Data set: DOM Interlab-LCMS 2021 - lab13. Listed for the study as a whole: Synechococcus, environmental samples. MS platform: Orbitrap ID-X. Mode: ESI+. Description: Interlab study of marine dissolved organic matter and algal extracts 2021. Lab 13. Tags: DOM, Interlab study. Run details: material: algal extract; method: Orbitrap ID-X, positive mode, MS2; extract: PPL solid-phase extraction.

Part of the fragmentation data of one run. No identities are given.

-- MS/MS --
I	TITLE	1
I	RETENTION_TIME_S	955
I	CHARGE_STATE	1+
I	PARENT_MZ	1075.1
|m/z|intensity|
|---|---|
|146.9|491|
|173.5|697|
|281.6|4565|
|282.6|10000|
|282.6|1675|
|283.6|3020|
|299.6|3538|
|300.6|817|
|538.1|6436|
|539.1|7124|

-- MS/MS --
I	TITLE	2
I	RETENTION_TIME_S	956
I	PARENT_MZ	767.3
|m/z|intensity|
|---|---|
|119.4|511|
|132.0|530|
|133.8|615|
|135.5|540|
|138.1|537|
|149.3|573|
|173.5|8765|
|185.0|613|
|206.6|682|
|215.3|757|
|225.9|753|
|227.4|1006|
|230.5|10000|
|231.5|1138|
|256.1|791|
|258.9|816|
|278.7|773|
|486.6|799|
|497.8|1332|
|619.0|820|
|694.2|736|
|767.3|6909|

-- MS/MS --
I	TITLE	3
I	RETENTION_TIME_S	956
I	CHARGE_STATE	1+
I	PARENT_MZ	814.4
|m/z|intensity|
|---|---|
|88.9|453|
|97.4|576|
|102.9|501|
|103.6|630|
|112.2|602|
|119.7|568|
|125.4|641|
|146.2|856|
|161.7|686|
|173.5|1976|
|173.5|10000|
|179.0|920|
|179.7|803|
|265.6|953|
|279.4|2869|
|310.9|1061|
|427.6|919|
|497.8|1871|
|498.8|2218|
|559.9|976|
|568.0|1243|
|617.1|964|

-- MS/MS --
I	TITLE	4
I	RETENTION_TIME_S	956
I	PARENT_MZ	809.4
|m/z|intensity|
|---|---|
|90.0|750|
|90.0|1321|
|95.2|858|
|173.5|6079|
|210.9|649|
|309.4|690|
|313.6|10000|
|314.6|2284|
|335.6|1609|
|337.6|1135|
|355.6|2717|
|356.6|856|
|394.7|627|
|497.8|3650|
|553.8|1675|
|594.1|2988|
|595.1|2443|
|610.4|682|
|612.1|2419|
|613.1|2981|
|708.4|798|
|809.3|1842|

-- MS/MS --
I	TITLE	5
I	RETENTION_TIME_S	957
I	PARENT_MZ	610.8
|m/z|intensity|
|---|---|
|91.1|628|
|114.2|1604|
|167.2|706|
|173.5|861|
|190.3|617|
|239.3|3425|
|281.6|525|
|282.6|1415|
|285.3|2146|
|299.4|2620|
|299.6|743|
|300.4|555|
|310.6|793|
|355.4|10000|
|356.4|3015|
|373.5|843|
|415.4|572|
|419.4|942|
|538.1|573|
|566.1|1597|
|593.1|603|
|610.8|2131|

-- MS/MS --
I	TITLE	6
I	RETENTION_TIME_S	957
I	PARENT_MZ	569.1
|m/z|intensity|
|---|---|
|281.6|4380|
|282.6|10000|
|283.6|1700|
|299.6|4761|
|300.6|1237|
|538.1|7568|
|539.1|4905|

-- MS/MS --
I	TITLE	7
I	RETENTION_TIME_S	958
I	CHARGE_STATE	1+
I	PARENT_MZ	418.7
|m/z|intensity|
|---|---|
|71.2|3022|
|77.6|573|
|85.2|1754|
|100.9|577|
|101.2|1250|
|111.2|3499|
|129.2|4309|
|147.2|1665|
|149.2|4287|
|151.1|612|
|173.5|7456|
|179.6|674|
|183.3|1926|
|201.3|10000|
|202.3|861|
|255.4|656|
|302.3|602|
|325.2|555|
|328.3|562|
|329.5|1350|
|401.6|5425|
|402.6|1050|

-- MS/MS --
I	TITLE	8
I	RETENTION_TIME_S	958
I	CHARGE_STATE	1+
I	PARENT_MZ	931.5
|m/z|intensity|
|---|---|
|95.2|897|
|121.2|886|
|135.3|1223|
|149.3|929|
|163.2|688|
|173.5|2561|
|173.5|5078|
|212.5|692|
|237.5|1024|
|243.5|870|
|261.5|2083|
|262.5|832|
|311.6|10000|
|312.6|4146|
|335.6|5913|
|336.6|3364|
|531.6|959|
|546.0|698|
|572.0|4392|
|573.0|5151|
|590.1|1996|
|591.1|3491|

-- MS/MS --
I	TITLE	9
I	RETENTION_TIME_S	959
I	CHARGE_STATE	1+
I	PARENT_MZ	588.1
|m/z|intensity|
|---|---|
|80.5|106|
|89.1|166|
|113.0|81|
|173.5|1160|
|269.5|151|
|283.5|599|
|284.3|102|
|305.5|259|
|400.8|95|
|588.0|1266|
|588.1|10000|

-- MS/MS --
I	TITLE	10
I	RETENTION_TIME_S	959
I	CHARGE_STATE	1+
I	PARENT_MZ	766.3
|m/z|intensity|
|---|---|
|85.4|779|
|85.4|1078|
|85.5|878|
|109.2|1423|
|173.5|2612|
|173.6|1101|
|230.5|3062|
|231.5|1144|
|269.4|826|
|313.6|2037|
|399.2|824|
|467.8|4771|
|495.9|4043|
|497.8|10000|
|498.8|2849|
|499.8|1219|
|507.9|1265|
|511.8|3923|
|512.8|1281|
|528.1|773|
|574.5|848|
|580.1|2598|

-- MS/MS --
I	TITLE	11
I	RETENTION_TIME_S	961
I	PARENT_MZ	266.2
|m/z|intensity|
|---|---|
|63.0|3044|
|71.8|576|
|81.2|566|
|89.6|596|
|90.5|563|
|91.1|1044|
|100.2|1785|
|105.4|638|
|106.6|560|
|110.4|615|
|114.0|559|
|130.1|5264|
|143.3|1080|
|168.8|541|
|173.5|1980|
|197.2|660|
|210.4|2422|
|223.1|684|
|225.4|10000|
|249.8|715|
|266.5|1854|

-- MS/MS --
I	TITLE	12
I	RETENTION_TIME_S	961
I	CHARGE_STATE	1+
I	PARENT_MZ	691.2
|m/z|intensity|
|---|---|
|216.4|1068|
|266.5|1801|
|284.6|2095|
|285.6|435|
|464.9|728|
|482.9|10000|
|483.9|4133|
|501.0|6216|
|502.0|2690|
